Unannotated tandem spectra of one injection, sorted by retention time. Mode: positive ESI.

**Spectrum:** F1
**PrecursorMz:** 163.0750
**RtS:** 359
mz	abundance
105.0340	447
163.0731	999

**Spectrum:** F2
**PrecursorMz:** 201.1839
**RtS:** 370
mz	abundance
83.0494	47
95.0866	99
97.9914	55
101.0627	85
103.0594	20
109.0961	189
117.0897	46
131.1049	68
163.1494	42
176.9684	56
182.1243	70
201.1815	999

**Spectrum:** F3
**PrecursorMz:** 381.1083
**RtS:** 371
mz	abundance
99.0723	209
109.0643	154
149.0592	141
170.1264	167
179.0431	146
193.1252	112
236.1362	162
241.1961	120
259.2360	117
265.1952	102
267.0499	63
288.2506	99
316.2158	37
320.2523	146
321.0709	196
322.3093	227
334.2058	112
341.2144	128
346.2282	172
351.1692	47
360.2241	128
366.3626	55
379.2431	404
379.2753	70
381.1090	999

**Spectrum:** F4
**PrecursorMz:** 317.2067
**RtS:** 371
mz	abundance
136.0843	852
149.0556	823
151.1008	911
171.1177	984
175.1423	970
203.1393	867
206.0840	647
233.2178	999
235.0499	264
237.2238	573
253.2258	720
257.2229	926
269.1351	808
282.2539	544
298.2962	926
315.2879	720

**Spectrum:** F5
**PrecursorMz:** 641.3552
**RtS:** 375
mz	abundance
109.1006	43
133.0878	80
137.1431	72
141.0935	41
167.1145	58
175.1451	38
177.1474	40
179.1515	63
243.1788	48
245.1458	36
249.1467	38
292.2306	49
311.1474	51
335.2199	52
337.1967	36
349.2386	212
358.2760	43
364.2542	42
369.2479	64
389.3064	40
453.3351	58
471.3147	38
561.3948	999
562.4102	127
563.4125	75
639.3403	40
639.4111	54
641.3588	58

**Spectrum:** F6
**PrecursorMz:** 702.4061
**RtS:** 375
mz	abundance
87.0470	57
133.0837	54
177.1103	37
184.1140	32
191.1066	37
221.1370	51
223.1680	32
247.2040	43
248.1597	31
265.1657	35
271.1438	30
338.1117	41
345.2061	70
349.2391	34
363.1854	32
387.2274	43
526.3203	30
587.4045	45
605.4248	999
606.4277	266
607.4205	51
607.4602	40
621.3958	59
686.3852	35
699.3712	58
699.4088	72
700.3992	35
700.4501	54

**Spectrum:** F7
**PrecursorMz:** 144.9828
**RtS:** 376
mz	abundance
103.9514	108
121.9631	999
122.5699	50
144.9804	967

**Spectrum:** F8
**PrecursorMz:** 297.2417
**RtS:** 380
mz	abundance
83.0840	229
95.0869	157
97.0985	212
99.0417	273
123.1150	226
150.1413	204
159.1010	190
163.1470	182
168.1106	229
179.1890	166
183.1396	193
197.1682	207
205.1653	144
235.0380	177
235.1622	155
237.2170	152
240.2304	127
251.2437	177
257.2527	155
262.2222	168
265.1819	157
277.2146	899
278.2204	353
279.2354	999
280.2314	544
280.2582	174
295.2209	373
297.2383	944

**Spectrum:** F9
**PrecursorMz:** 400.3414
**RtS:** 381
mz	abundance
85.0263	493
139.1147	301
141.0233	226
155.1096	289
163.0760	289
175.1094	263
187.0219	602
199.1320	180
201.1514	226
215.0157	999
225.0788	226
225.1868	242
239.1590	289
243.0921	334
266.2484	201
271.0822	476
277.2231	238
283.2650	364
293.2851	242
296.3000	635
299.2342	251
305.2507	523
339.2109	255
341.2684	581
361.2174	226
363.3239	209
383.2961	222
392.7522	192

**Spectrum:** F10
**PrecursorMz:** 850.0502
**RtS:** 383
mz	abundance
138.0504	39
198.1343	45
212.1351	49
213.1085	42
245.9418	59
283.1967	46
285.0137	39
295.2018	43
319.9236	53
339.9374	45
348.9591	88
391.9488	47
399.3028	47
401.1570	39
449.9524	47
510.3388	39
523.9611	67
543.9553	119
563.9726	99
631.4078	41
655.9814	88
675.9766	114
677.9675	50
695.9852	62
807.9968	999
808.9946	299
847.5655	41
850.0430	353

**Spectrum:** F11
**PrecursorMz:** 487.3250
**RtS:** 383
mz	abundance
99.0422	500
127.0815	527
134.0740	517
136.1179	554
159.1168	517
170.1200	717
189.1208	636
211.1460	617
237.1412	463
253.1672	472
259.1300	681
259.2073	527
261.1086	472
269.1758	508
276.1359	472
277.0161	726
277.1038	463
285.2530	735
300.2238	609
308.2647	454
309.1802	454
329.2289	463
365.3004	508
370.2592	481
409.2814	481
471.3319	609
473.3851	572
485.3515	999

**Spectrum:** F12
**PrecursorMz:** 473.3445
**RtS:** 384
mz	abundance
83.0461	44
91.0521	56
109.1064	160
125.0982	63
155.0991	53
175.1515	53
227.1689	55
231.1706	44
249.1394	58
249.2056	59
261.1086	48
280.0260	50
281.1356	47
327.3015	42
359.2271	45
377.3311	115
378.3186	76
395.3566	46
412.1498	44
453.3049	69
453.3628	56
455.3015	45
458.2483	43
470.3765	194
471.2960	67
471.3680	59
471.3836	70
473.3419	999

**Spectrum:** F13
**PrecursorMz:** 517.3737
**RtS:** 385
mz	abundance
107.0874	43
121.0657	52
127.1118	47
133.0844	46
141.0870	32
143.0665	31
151.0737	32
167.0993	44
177.1035	63
189.1218	45
207.1384	37
223.1762	37
258.2093	33
266.1774	34
284.2065	42
288.1696	43
307.1792	36
317.1352	38
359.2000	42
401.2772	32
403.2274	42
457.2699	33
478.3793	40
482.3231	42
501.3479	45
515.3074	67
515.3674	86
517.3692	999

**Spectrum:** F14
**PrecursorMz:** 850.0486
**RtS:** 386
mz	abundance
175.9894	45
227.9373	58
235.1665	56
245.0854	45
245.1395	59
284.2645	44
290.2575	45
316.0782	46
324.3292	50
347.1555	56
348.9640	55
417.2513	55
419.2605	44
427.3855	86
428.3882	50
431.9447	78
448.2553	59
453.2730	48
509.3142	65
563.9739	44
627.9565	45
675.9778	92
749.4442	48
808.0024	999
808.0764	59
808.9999	201
847.5096	84
850.0426	220

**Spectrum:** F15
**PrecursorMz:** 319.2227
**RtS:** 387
mz	abundance
89.0550	999
97.1020	705
107.0677	384
122.0991	654
127.1459	692
151.0942	884
163.1486	615
164.1539	948
165.1275	512
202.1256	730
229.1216	654
243.0625	679
247.1319	512
282.1788	692
299.2298	602
317.2076	423

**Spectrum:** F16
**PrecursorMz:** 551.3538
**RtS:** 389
mz	abundance
107.0905	47
109.0958	58
127.1421	56
133.0876	39
177.1037	56
191.1375	38
193.1160	43
195.1102	49
198.2383	37
199.0994	43
209.1595	63
249.1818	55
250.1945	65
271.2327	43
282.2383	46
321.2435	41
324.3206	43
325.2226	44
327.1854	40
371.2189	74
444.2820	38
495.3857	43
532.3542	43
543.3060	40
549.1116	60
549.2861	54
549.3324	75
551.3504	999

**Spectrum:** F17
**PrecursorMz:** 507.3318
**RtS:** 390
mz	abundance
89.0607	43
95.0878	44
105.0692	51
119.0840	47
128.0776	47
143.1031	63
147.1145	54
150.0582	40
155.0942	46
165.0920	52
172.1264	40
195.0579	41
209.0781	49
217.1958	43
267.1560	40
271.2697	40
273.1526	57
281.0894	40
289.1593	46
301.2218	46
327.1982	42
337.1944	48
372.2280	50
422.3683	42
486.3348	53
488.3113	55
505.3491	132
507.3258	999

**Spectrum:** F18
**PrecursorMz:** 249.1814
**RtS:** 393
mz	abundance
109.0967	223
124.0864	94
140.0705	121
147.1177	136
162.1349	131
185.0496	109
207.0711	124
211.2025	151
212.2345	131
249.1788	999

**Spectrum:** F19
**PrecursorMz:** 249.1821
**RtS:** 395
mz	abundance
109.0718	904
167.1011	500
231.1318	678
232.1128	571
233.1571	535
245.1022	999

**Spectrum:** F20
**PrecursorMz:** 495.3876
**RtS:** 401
mz	abundance
89.0590	327
99.1182	155
111.1152	144
133.0830	999
149.1290	218
169.1896	290
177.1091	428
185.1130	146
187.1455	214
205.1210	142
213.1712	172
221.1377	454
240.1641	131
253.2101	153
257.2433	576
265.1768	155
268.1460	131
273.2476	131
283.1754	430
295.1480	168
301.2709	303
302.2758	146
323.2622	155
327.1956	358
327.2141	325
477.3490	218
479.3339	332
493.3415	170

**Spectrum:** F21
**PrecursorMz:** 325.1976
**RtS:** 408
mz	abundance
95.0823	215
109.0995	186
135.1139	180
151.1527	133
153.1148	209
155.1369	177
163.1078	97
165.1196	94
197.1493	136
211.1284	127
211.1663	265
241.2120	192
255.2302	118
261.2251	162
277.2142	109
278.2086	159
279.2331	250
282.0346	141
285.3076	141
287.2357	168
290.1513	221
307.2070	115
307.2511	136
308.2578	118
323.1232	115
323.2468	392
323.3493	109
325.1944	999

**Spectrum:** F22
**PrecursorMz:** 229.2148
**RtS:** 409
mz	abundance
83.0450	67
97.0674	100
101.0620	338
167.1830	112
175.1423	100
195.1752	54
210.1631	83
229.2187	999

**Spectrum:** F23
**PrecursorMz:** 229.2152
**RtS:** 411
mz	abundance
95.0845	128
115.0752	37
139.1125	107
144.1402	98
153.0928	132
173.1522	72
201.1441	74
229.2130	999

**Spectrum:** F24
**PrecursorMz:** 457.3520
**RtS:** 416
mz	abundance
107.0874	32
109.0583	46
127.0743	35
133.0997	38
149.0948	34
151.1133	53
175.1128	34
179.1398	55
189.1657	61
190.1736	32
191.1721	32
192.1888	34
205.1925	40
211.2054	64
259.1787	39
260.2326	31
294.2578	37
316.2337	34
322.3080	46
335.2120	32
356.2759	43
379.2733	47
385.2426	32
409.3587	31
421.3438	46
439.3691	34
455.3209	116
457.3454	999

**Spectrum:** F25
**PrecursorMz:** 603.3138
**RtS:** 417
mz	abundance
169.0847	8
239.0823	21
243.1177	9
253.1373	7
255.1291	8
265.1401	8
307.2144	27
309.2792	7
315.2980	7
319.2167	8
321.2321	18
326.3044	14
333.1763	9
341.2264	7
353.2610	7
355.2694	7
393.3134	7
435.3043	11
483.3582	77
484.3635	17
499.3469	7
523.3542	27
523.4172	12
524.4227	7
565.3419	10
600.3755	6
601.3581	18
603.3083	999

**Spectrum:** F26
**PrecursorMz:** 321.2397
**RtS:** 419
mz	abundance
95.0452	55
99.0803	60
111.0844	59
125.0516	39
155.0973	47
161.1344	65
173.1286	81
175.1436	68
177.0900	82
211.2042	66
217.1519	33
219.1805	53
247.2000	56
257.2214	42
263.1909	65
267.2387	41
275.1927	78
276.1960	44
276.8578	26
278.2216	24
303.2251	51
303.2731	35
319.2180	188
319.2592	17
321.2386	999

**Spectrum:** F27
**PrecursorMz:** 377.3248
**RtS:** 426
mz	abundance
89.0580	190
91.0515	131
95.0429	179
151.0932	140
171.0945	117
179.9675	98
191.1760	137
192.1398	204
195.1259	999
196.1270	223
197.1301	195
199.1438	142
203.1763	117
207.1747	131
226.1577	234
254.2166	226
279.2076	176
313.1393	64
346.4193	103
347.3332	45
347.9883	39
357.2515	134
358.2755	78
360.2547	87
361.3178	187
375.2509	209
377.3192	605

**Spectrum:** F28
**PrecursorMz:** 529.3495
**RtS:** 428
mz	abundance
114.0493	68
173.1289	93
175.1105	94
177.0867	77
185.1335	108
189.1576	87
234.1159	72
257.1469	69
265.2522	65
289.2664	67
309.1653	68
314.2102	73
319.2147	95
329.2022	126
331.2155	103
355.2190	74
387.2433	130
397.2595	85
405.2551	74
413.2539	125
442.2689	71
477.3202	69
509.4054	101
526.3386	80
526.8374	72
527.3434	210
527.3707	315
529.3501	999

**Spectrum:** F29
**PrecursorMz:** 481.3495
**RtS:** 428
mz	abundance
85.0971	272
89.0563	205
93.0689	240
109.0652	349
111.0757	221
133.0830	698
139.1132	266
141.1600	198
155.0960	208
163.1439	208
166.0878	266
178.1098	208
193.0832	208
208.1310	262
218.1596	195
221.1349	352
243.1573	221
257.0456	205
261.1765	211
331.1789	221
339.2923	442
373.7112	205
461.3631	227
471.3536	256
478.3873	243
479.2883	234
479.3367	999
479.4178	224

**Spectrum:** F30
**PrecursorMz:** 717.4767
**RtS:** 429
mz	abundance
133.0641	35
141.0580	40
177.1156	81
189.1707	35
191.1012	38
193.1206	36
204.1394	38
219.1075	40
223.1324	38
266.2064	38
268.1652	37
305.1326	35
319.1457	35
336.2369	39
375.1860	45
377.1855	37
389.2303	36
396.3165	38
410.3531	41
420.2542	36
545.3619	48
634.4008	38
714.4290	45
714.5089	41
715.4336	46
715.4742	82
715.5074	66
717.4727	999

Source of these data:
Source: Homo sapiens
MS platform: maXis
Preparation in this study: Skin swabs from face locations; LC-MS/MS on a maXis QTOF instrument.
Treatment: Colgate facial cleanser
Material: facial skin swab
Time: day 1, 24 hours after first use
Project: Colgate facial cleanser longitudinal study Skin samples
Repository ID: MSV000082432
